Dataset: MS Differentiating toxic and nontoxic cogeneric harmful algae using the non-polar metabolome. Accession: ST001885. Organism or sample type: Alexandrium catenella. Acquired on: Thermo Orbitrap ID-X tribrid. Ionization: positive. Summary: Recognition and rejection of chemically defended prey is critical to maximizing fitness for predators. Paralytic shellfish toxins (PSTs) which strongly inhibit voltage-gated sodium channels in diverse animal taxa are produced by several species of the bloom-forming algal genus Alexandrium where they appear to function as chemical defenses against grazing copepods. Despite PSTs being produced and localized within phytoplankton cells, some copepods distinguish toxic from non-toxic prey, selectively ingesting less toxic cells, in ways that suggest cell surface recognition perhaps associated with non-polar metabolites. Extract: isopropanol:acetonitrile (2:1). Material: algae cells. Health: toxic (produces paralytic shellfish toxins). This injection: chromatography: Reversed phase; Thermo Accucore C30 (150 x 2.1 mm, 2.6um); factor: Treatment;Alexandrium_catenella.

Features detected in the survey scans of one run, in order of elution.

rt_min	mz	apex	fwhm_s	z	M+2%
2.32	559.389	7.8e5	4	2	-
2.32	502.810	6.5e5	3	2	-
2.32	540.387	6.3e5	3	-	-
2.32	422.348	5.0e5	3	1	-
2.32	790.547	3.8e5	3	1	-
2.33	628.500	3.0e6	3	1	-
2.33	1456.937	2.2e6	3	1	35
2.33	864.620	1.2e6	3	1	16
2.33	992.594	8.9e5	7	1	-
2.33	537.375	8.9e5	3	2	-
2.33	848.588	6.1e5	3	-	-
2.33	387.311	5.6e5	3	-	-
2.33	908.625	4.8e5	3	1	-
2.33	450.379	4.4e5	2	-	-
2.33	1056.717	3.7e5	3	1	-
2.33	356.295	3.6e5	3	-	-
2.33	821.560	3.6e5	3	-	-
2.34	584.473	3.2e6	3	1	-
2.34	804.562	1.9e6	7	1	-
2.34	882.525	1.3e6	4	1	17
2.34	431.384	1.2e6	7	-	-
2.34	624.447	1.0e6	3	1	-
2.34	802.547	6.8e5	4	1	-
2.34	515.362	5.6e5	3	2	-
2.34	862.604	5.1e5	9	1	-
2.34	354.337	5.0e5	9	-	-
2.34	924.639	4.8e5	2	-	-
2.34	478.389	4.8e5	3	1	53
2.34	548.467	4.4e5	3	-	-
2.34	1012.691	3.7e5	3	1	-
2.35	506.420	7.6e5	2	1	-
2.35	443.352	5.7e5	2	1	-
2.35	968.664	5.2e5	4	1	-
2.35	400.426	4.6e5	3	-	-
2.36	910.640	3.2e6	5	1	20
2.36	802.589	3.6e5	3	-	-
2.37	540.447	3.3e6	3	1	-
2.37	880.613	8.1e5	4	1	-
2.37	758.563	8.0e5	3	1	-
2.37	938.672	6.7e5	2	1	-
2.37	923.636	5.1e5	2	-	-
2.37	850.603	4.5e5	3	-	-
2.38	496.421	3.7e6	3	1	-
2.38	980.718	2.7e6	3	1	26
2.38	1775.215	1.1e6	2	1	48
2.38	714.537	1.1e6	3	1	-
2.38	952.687	9.1e5	3	1	38
2.38	917.554	9.0e5	3	1	-
2.38	836.586	7.4e5	3	1	-
2.38	1261.014	7.0e5	2	-	-
2.38	748.407	5.0e5	3	-	-
2.38	862.647	4.3e5	3	-	-
2.38	524.452	4.1e5	2	-	-
2.39	807.556	1.2e6	3	1	-
2.39	861.588	1.2e6	3	1	15
2.39	843.577	1.1e6	3	1	15
2.39	825.567	9.6e5	4	1	17
2.39	1010.656	9.1e5	3	1	-
2.39	792.561	5.9e5	6	1	-
2.39	1239.844	5.4e5	3	1	46
2.39	878.615	4.8e5	3	1	-
2.39	748.534	4.6e5	6	1	-
2.39	452.395	2.4e6	3	1	-
2.39	501.376	1.2e6	3	1	-
2.39	720.505	4.7e5	4	1	-
2.39	818.542	4.4e5	3	1	-
2.39	818.620	4.3e5	2	1	-
2.40	703.588	2.5e6	3	-	-
2.40	815.527	2.2e6	3	1	-
2.40	457.350	2.0e6	3	1	-
2.40	313.274	1.6e6	3	1	-
2.40	846.573	1.3e6	4	1	-
2.40	844.521	1.2e6	6	1	17
2.40	798.573	1.1e6	3	1	-
2.40	670.510	1.0e6	3	1	-
2.40	920.586	8.5e5	3	1	-
2.40	348.311	8.3e5	3	-	-
2.40	864.583	7.2e5	9	1	-
2.40	774.594	7.0e5	3	1	-
2.40	849.476	6.7e5	6	1	-
2.40	1360.071	6.4e5	3	1	-
2.40	533.255	5.8e5	3	1	-
2.40	707.503	5.8e5	3	-	-
2.40	1015.611	5.5e5	4	1	-
2.40	340.394	5.3e5	4	-	-
2.40	708.506	4.7e5	3	-	-
2.40	173.449	4.7e5	7	-	-
2.40	811.521	4.4e5	4	1	-
2.40	997.549	4.2e5	9	-	-
2.40	669.547	4.0e5	3	-	-
2.40	745.512	3.9e5	3	1	-
2.40	357.281	3.6e5	3	-	-
2.40	385.351	3.6e5	7	-	-
2.40	775.471	3.5e5	3	-	-
2.41	708.543	3.1e6	3	-	-
2.41	685.578	2.4e6	3	-	-
2.41	427.195	1.8e6	3	1	-
2.41	331.284	1.7e6	3	1	-
2.41	374.307	1.7e6	3	1	20
2.41	626.484	1.2e6	3	1	-
